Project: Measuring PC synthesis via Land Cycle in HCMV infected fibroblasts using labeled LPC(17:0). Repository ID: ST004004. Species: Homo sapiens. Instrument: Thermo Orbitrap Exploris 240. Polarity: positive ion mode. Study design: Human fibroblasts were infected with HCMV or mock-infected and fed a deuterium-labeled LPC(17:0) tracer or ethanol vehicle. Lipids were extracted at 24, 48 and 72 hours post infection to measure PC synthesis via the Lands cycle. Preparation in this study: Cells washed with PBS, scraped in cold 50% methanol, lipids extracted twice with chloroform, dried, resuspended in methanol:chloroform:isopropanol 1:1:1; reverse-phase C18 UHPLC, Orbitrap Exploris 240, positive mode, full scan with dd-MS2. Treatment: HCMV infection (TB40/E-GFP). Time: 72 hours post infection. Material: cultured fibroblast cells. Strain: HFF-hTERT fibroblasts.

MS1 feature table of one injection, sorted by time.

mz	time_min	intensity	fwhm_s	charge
916.590	6.59	4.9e5	4	1
639.534	6.59	2.2e5	4	1
610.577	6.59	2.2e5	5	1
899.563	6.59	2.0e5	4	-
890.646	6.59	1.7e5	7	1
943.527	6.59	1.2e5	4	-
895.678	6.59	8.8e4	9	-
741.551	6.59	7.6e4	9	-
711.541	6.61	3.3e5	7	1
748.512	6.61	3.2e5	17	-
921.545	6.61	3.2e5	5	1
401.279	6.61	1.1e5	6	-
728.522	6.62	3.5e5	18	1
506.405	6.62	2.0e5	4	-
738.549	6.62	1.9e5	3	-
562.519	6.62	1.2e5	5	-
726.504	6.62	1.2e5	7	-
1209.782	6.62	8.4e4	3	-
512.504	6.63	2.0e5	10	1
770.493	6.63	1.7e5	20	-
778.560	6.63	7.2e4	5	-
732.554	6.63	6.2e4	7	-
773.529	6.65	4.7e5	5	-
515.387	6.65	4.2e5	3	-
751.547	6.65	2.2e5	5	-
795.511	6.65	1.8e5	3	-
768.575	6.65	1.7e5	4	1
749.515	6.65	1.5e5	19	-
790.247	6.65	1.1e5	3	-
717.525	6.66	3.3e5	17	1
734.555	6.66	2.0e5	5	1
811.545	6.66	1.9e5	6	1
806.590	6.66	1.3e5	8	1
886.622	6.66	1.2e5	5	-
324.986	6.66	1.0e5	5	-
282.279	6.66	9.8e4	5	-
342.997	6.66	8.5e4	4	-
624.640	6.66	8.1e4	5	-
789.563	6.66	8.1e4	5	-
825.548	6.66	7.4e4	3	-
833.527	6.66	6.4e4	4	-
880.590	6.68	7.7e5	11	1
373.044	6.68	2.7e5	4	-
907.527	6.68	2.3e5	10	1
638.655	6.68	2.1e5	6	1
565.519	6.68	1.8e5	5	-
847.529	6.68	1.6e5	5	-
357.013	6.68	1.6e5	3	-
734.569	6.68	1.1e5	10	-
885.621	6.68	1.0e5	7	-
1235.799	6.68	8.6e4	5	1
605.541	6.68	7.5e4	6	-
427.295	6.68	6.9e4	6	-
559.517	6.68	6.9e4	3	-
225.043	6.68	6.7e4	7	-
792.475	6.68	6.5e4	11	-
1062.690	6.69	5.9e5	4	1
709.553	6.69	5.5e5	16	1
771.514	6.69	2.2e5	4	1
592.514	6.69	2.1e5	4	-
508.421	6.69	1.9e5	4	-
933.546	6.69	1.3e5	3	1
712.572	6.69	1.3e5	5	1
778.537	6.69	1.0e5	14	-
797.511	6.69	7.3e4	6	-
469.329	6.69	7.1e4	12	-
883.678	6.70	7.2e5	7	1
553.389	6.70	5.5e5	4	1
928.589	6.70	2.5e5	5	1
774.528	6.70	2.4e5	21	-
618.512	6.70	2.0e5	3	-
769.611	6.70	1.2e5	8	1
651.534	6.70	1.1e5	3	-
1279.787	6.70	9.7e4	4	-
422.339	6.70	8.8e4	4	-
805.543	6.70	8.5e4	4	-
638.499	6.70	7.5e4	8	-
760.571	6.70	6.5e4	5	-
1257.805	6.70	6.4e4	7	-
603.535	6.72	7.7e5	9	1
737.556	6.72	5.1e5	9	1
878.647	6.72	4.3e5	7	1
449.360	6.72	3.3e5	4	-
914.576	6.72	2.0e5	5	1
750.505	6.72	1.4e5	12	-
862.652	6.72	1.4e5	5	1
899.625	6.72	1.3e5	5	-
720.554	6.72	1.0e5	7	-
752.579	6.72	8.9e4	9	-
506.433	6.72	7.9e4	4	-
727.508	6.72	7.1e4	11	-
721.460	6.73	7.9e5	5	1
863.563	6.73	4.3e5	9	-
876.639	6.73	3.3e5	4	1
988.683	6.73	2.4e5	3	1
867.683	6.73	2.2e5	7	1
999.514	6.73	1.5e5	6	-
632.565	6.73	1.2e5	5	-
608.566	6.73	1.1e5	7	-
925.515	6.73	1.0e5	5	-
762.505	6.73	9.5e4	6	-
661.527	6.73	8.5e4	4	-
721.553	6.74	3.2e5	18	-
799.545	6.74	1.9e5	8	1
721.585	6.74	1.8e5	7	1
794.590	6.74	1.7e5	5	-
844.508	6.74	1.5e5	10	-
750.563	6.74	1.3e5	11	-
676.491	6.74	1.3e5	6	-
766.537	6.74	9.9e4	11	-
771.497	6.74	9.8e4	12	-
377.196	6.74	6.7e4	21	-
1052.708	6.76	5.2e5	5	1
1074.690	6.76	4.2e5	3	1
755.540	6.76	1.5e5	13	-
612.181	6.76	1.3e5	16	-
919.527	6.77	7.5e5	5	1
897.620	6.77	5.2e5	5	1
520.509	6.77	4.6e5	5	1
902.577	6.77	4.0e5	4	1
691.575	6.77	3.7e5	8	1
801.691	6.77	3.6e5	3	-
697.554	6.77	3.6e5	10	1
341.268	6.77	2.9e5	12	-
976.684	6.77	2.4e5	4	1
766.559	6.77	2.1e5	8	-
738.527	6.77	1.9e5	3	-
538.519	6.77	1.6e5	3	-
790.594	6.77	1.5e5	13	1
779.558	6.77	1.1e5	14	-
536.165	6.77	9.5e4	15	-
425.174	6.77	8.5e4	38	-
895.527	6.79	7.4e5	5	1
873.621	6.79	5.3e5	5	1
789.542	6.79	5.3e5	24	-
596.566	6.79	5.2e5	5	1
878.576	6.79	5.0e5	5	1
620.566	6.79	3.6e5	5	-
1261.814	6.79	2.5e5	7	1
856.594	6.79	2.5e5	5	1
952.684	6.79	2.3e5	5	1
823.043	6.79	2.1e5	3	-
564.430	6.79	2.1e5	7	-
987.515	6.79	1.5e5	5	-
517.446	6.79	1.4e5	9	-
648.523	6.79	1.3e5	4	-
450.364	6.79	1.1e5	7	-
528.499	6.80	3.3e5	3	-
737.575	6.80	3.3e5	10	-
427.378	6.80	3.2e5	3	-
522.597	6.80	2.7e5	9	1
557.452	6.80	2.5e5	8	-
447.347	6.80	2.2e5	18	-
676.527	6.80	1.7e5	12	-
935.560	6.80	1.6e5	4	1
809.585	6.80	1.4e5	11	-
812.527	6.80	1.3e5	13	-
833.240	6.80	1.2e5	23	-
694.528	6.80	9.9e4	9	-
729.570	6.81	7.3e5	6	1
551.371	6.81	4.9e5	10	1
930.605	6.81	2.8e5	5	1
776.579	6.81	2.7e5	10	1
612.519	6.81	2.6e5	9	-
483.272	6.81	2.2e5	29	-
513.415	6.81	2.0e5	10	-
745.551	6.81	1.7e5	4	-
798.587	6.81	1.6e5	12	-
904.662	6.81	1.6e5	8	1
544.457	6.81	1.3e5	9	-
770.566	6.81	1.2e5	5	-
514.418	6.81	1.2e5	7	-
813.600	6.81	1.2e5	8	-
419.243	6.81	1.1e5	24	-
796.510	6.81	1.0e5	24	-
845.510	6.81	7.9e4	14	-
660.489	6.81	7.8e4	14	-
209.117	6.83	3.7e5	113	1
664.527	6.83	3.0e5	10	1
787.526	6.83	2.7e5	7	1
504.405	6.83	2.0e5	9	-
274.274	6.83	1.4e5	6	-
834.237	6.83	1.3e5	11	-
733.585	6.83	1.3e5	7	-
781.610	6.83	1.2e5	11	-
901.578	6.83	1.2e5	6	-
775.529	6.83	1.1e5	14	-
299.062	6.83	1.0e5	10	-
778.596	6.83	9.8e4	7	-
279.093	6.83	9.1e4	17	-
278.245	6.83	8.8e4	7	-
702.506	6.84	7.8e5	9	-
784.508	6.84	6.7e5	15	1
768.563	6.84	4.5e5	11	-
738.505	6.84	2.7e5	7	1
726.058	6.84	2.6e5	5	-
923.560	6.84	2.4e5	7	-
641.550	6.84	1.7e5	12	-
861.530	6.84	1.7e5	7	-
537.403	6.84	1.6e5	12	-
743.586	6.84	1.2e5	6	-
741.525	6.85	2.6e5	11	-
764.534	6.85	2.5e5	12	-
811.523	6.85	2.1e5	11	-
746.470	6.85	1.5e5	8	-
415.295	6.85	1.4e5	6	-
341.305	6.85	1.4e5	10	-
787.543	6.85	1.1e5	5	-
715.509	6.85	1.0e5	11	-
783.515	6.87	2.5e5	9	-
687.200	6.87	1.3e5	8	-
492.477	6.88	5.1e5	4	-
790.544	6.88	2.8e5	11	-
724.488	6.88	2.8e5	9	-
806.491	6.88	2.6e5	11	1
651.567	6.88	2.1e5	8	-
510.488	6.88	1.8e5	3	-
494.433	6.88	1.5e5	7	-
532.470	6.88	1.4e5	3	-
1249.813	6.88	1.1e5	6	-
516.426	6.88	9.2e4	3	-
579.535	6.90	3.2e5	4	-
489.225	6.90	2.9e5	121	-
765.642	6.90	2.9e5	7	-
900.638	6.90	2.4e5	4	-
897.693	6.91	6.3e5	6	1
668.582	6.91	4.5e5	6	1
780.574	6.91	3.4e5	5	-
999.288	6.91	2.4e5	3	1
998.287	6.91	2.3e5	4	-
861.545	6.91	1.7e5	6	-
790.560	6.91	1.6e5	4	-
550.353	6.91	1.0e5	11	-
721.460	6.91	9.8e4	4	-
833.508	6.91	9.0e4	6	-
277.180	6.91	7.5e4	8	-
785.529	6.92	5.4e5	4	1
1054.724	6.92	3.7e5	4	1
921.542	6.92	2.7e5	6	1
1076.706	6.92	2.5e5	4	-
569.477	6.92	2.4e5	7	1
1159.928	6.92	2.0e5	4	1
714.506	6.92	1.8e5	7	-
766.595	6.92	1.7e5	8	1
616.463	6.92	1.4e5	12	-
812.587	6.92	1.4e5	6	-
833.240	6.92	1.2e5	6	-
785.605	6.92	1.1e5	4	-
835.600	6.92	1.0e5	3	-
829.574	6.92	1.0e5	5	-
542.426	6.92	9.7e4	18	-
877.579	6.94	6.6e5	6	1
702.587	6.94	4.6e5	4	-
892.662	6.94	3.5e5	9	1
613.514	6.94	3.3e5	6	1
751.572	6.94	1.9e5	11	1
734.568	6.94	1.4e5	10	-
881.698	6.94	1.2e5	6	-
668.618	6.95	7.1e5	6	1
618.553	6.95	4.7e5	6	-
368.389	6.95	3.8e5	5	-
385.346	6.95	3.6e5	4	1
763.590	6.95	3.4e5	13	-
918.605	6.95	2.9e5	6	1
453.394	6.95	2.3e5	7	-
798.504	6.95	2.0e5	2	-
858.524	6.95	2.0e5	8	-
924.563	6.95	1.7e5	8	-
782.559	6.95	1.6e5	6	-
965.616	6.95	1.5e5	4	-
622.581	6.95	1.4e5	5	-
876.667	6.95	1.3e5	5	-
899.636	6.95	1.2e5	7	-
770.559	6.95	1.1e5	3	-
978.699	6.95	8.9e4	3	-
712.488	6.96	4.1e5	7	1
530.420	6.96	2.3e5	10	-
1226.808	6.96	1.3e5	5	-
693.613	6.98	3.5e5	9	1
441.394	6.98	1.7e5	4	-
572.437	6.98	1.5e5	20	-
660.489	6.98	9.7e4	8	-
735.600	6.99	2.2e5	6	-
463.376	6.99	1.7e5	4	-
933.542	7.00	6.2e5	4	1
820.506	7.00	4.7e5	11	1
990.699	7.00	2.7e5	4	1
542.514	7.00	1.2e5	3	-
471.214	7.00	1.2e5	6	-
832.506	7.00	1.2e5	11	-
210.121	7.00	9.3e4	8	-
776.521	7.02	7.4e5	9	1
815.707	7.02	6.7e5	4	1
1194.817	7.02	5.9e5	6	1
780.575	7.02	3.6e5	4	-
752.542	7.02	3.5e5	3	1
1488.890	7.02	3.3e5	5	1
558.485	7.02	2.8e5	4	-
762.565	7.02	2.5e5	3	-
909.543	7.02	2.4e5	4	-
1066.724	7.02	2.2e5	5	-
698.629	7.02	1.6e5	13	-
422.217	7.02	1.4e5	20	-
537.535	7.02	1.3e5	6	-
634.581	7.02	1.2e5	5	-
1466.909	7.03	6.5e5	4	1
768.552	7.03	6.4e5	13	-
677.582	7.03	5.3e5	8	1
552.535	7.03	3.5e5	6	-
662.500	7.03	3.3e5	10	-
760.218	7.03	2.9e5	7	-
383.331	7.03	2.6e5	6	-
526.316	7.03	2.5e5	13	-
610.581	7.03	2.4e5	7	-
1483.935	7.03	2.3e5	4	1
911.637	7.03	2.2e5	5	1
779.554	7.03	1.8e5	8	-
835.526	7.03	1.5e5	9	-
830.571	7.03	8.9e4	8	-
818.568	7.04	6.6e5	8	1
823.600	7.04	5.7e5	10	1
638.608	7.04	4.4e5	6	1
1259.796	7.04	3.4e5	2	-
824.544	7.04	3.2e5	5	-
359.205	7.04	2.1e5	15	-
887.637	7.04	1.9e5	5	-
760.583	7.04	1.8e5	6	-
974.704	7.04	1.8e5	6	-
624.236	7.04	1.7e5	41	-
612.181	7.04	1.6e5	12	-
484.384	7.04	1.3e5	6	-
549.487	7.04	1.1e5	6	-
803.556	7.06	5.8e5	11	-
773.584	7.06	5.6e5	13	-
762.542	7.06	3.0e5	6	-
404.207	7.06	2.9e5	6	-
512.504	7.06	2.9e5	3	-
792.610	7.06	2.8e5	10	1
838.558	7.06	2.3e5	9	-
492.426	7.06	2.2e5	6	-
837.584	7.06	2.2e5	5	-
793.574	7.06	2.1e5	13	-
395.226	7.06	2.0e5	22	-
790.594	7.06	1.9e5	6	-
402.208	7.06	1.9e5	6	-
517.446	7.06	1.7e5	11	-
591.534	7.07	7.6e5	6	-
836.542	7.07	7.1e5	6	-
497.358	7.07	6.7e5	6	1
865.701	7.07	6.1e5	3	-
932.620	7.07	5.9e5	5	1
724.527	7.07	4.9e5	6	1
496.361	7.07	4.8e5	4	-
826.557	7.07	4.3e5	7	1
750.542	7.07	3.9e5	6	-
779.537	7.07	3.8e5	7	-
596.566	7.07	3.7e5	6	-
762.600	7.07	3.4e5	5	-
864.704	7.07	2.8e5	3	-
688.527	7.07	2.6e5	8	-
1309.836	7.07	2.3e5	4	-
832.240	7.07	2.2e5	23	-
839.560	7.07	2.0e5	7	-
691.546	7.07	2.0e5	14	-
816.506	7.07	1.9e5	9	-
531.462	7.07	1.7e5	3	-
462.265	7.07	1.5e5	7	-
603.534	7.07	1.4e5	7	-
251.164	7.07	1.4e5	11	-
786.600	7.07	1.3e5	5	-
774.503	7.08	7.2e5	5	1
575.503	7.08	5.5e5	4	1
822.523	7.08	5.1e5	15	1
418.259	7.08	4.5e5	53	-
800.543	7.08	4.4e5	7	1
786.503	7.08	3.5e5	7	-
805.574	7.08	3.5e5	9	-
655.565	7.08	3.5e5	3	-
703.510	7.08	2.5e5	7	-
726.543	7.08	1.8e5	18	-
875.546	7.08	1.8e5	8	-
678.506	7.08	1.6e5	3	-
687.200	7.08	1.6e5	8	-
831.588	7.08	1.3e5	5	-
464.264	7.08	1.3e5	27	-
809.565	7.08	1.1e5	8	-
807.558	7.10	5.4e5	9	-
719.628	7.10	2.9e5	7	-
576.496	7.10	2.1e5	3	-
489.415	7.10	1.8e5	15	-
811.600	7.11	7.0e5	13	1
762.503	7.11	4.7e5	6	1
794.588	7.11	4.0e5	4	-
903.594	7.12	3.1e5	6	1
678.542	7.12	2.1e5	12	-
442.228	7.12	1.5e5	15	-
925.652	7.12	1.5e5	3	-
624.409	7.12	1.2e5	12	-
908.621	7.14	7.1e5	6	1
744.493	7.14	5.1e5	5	-
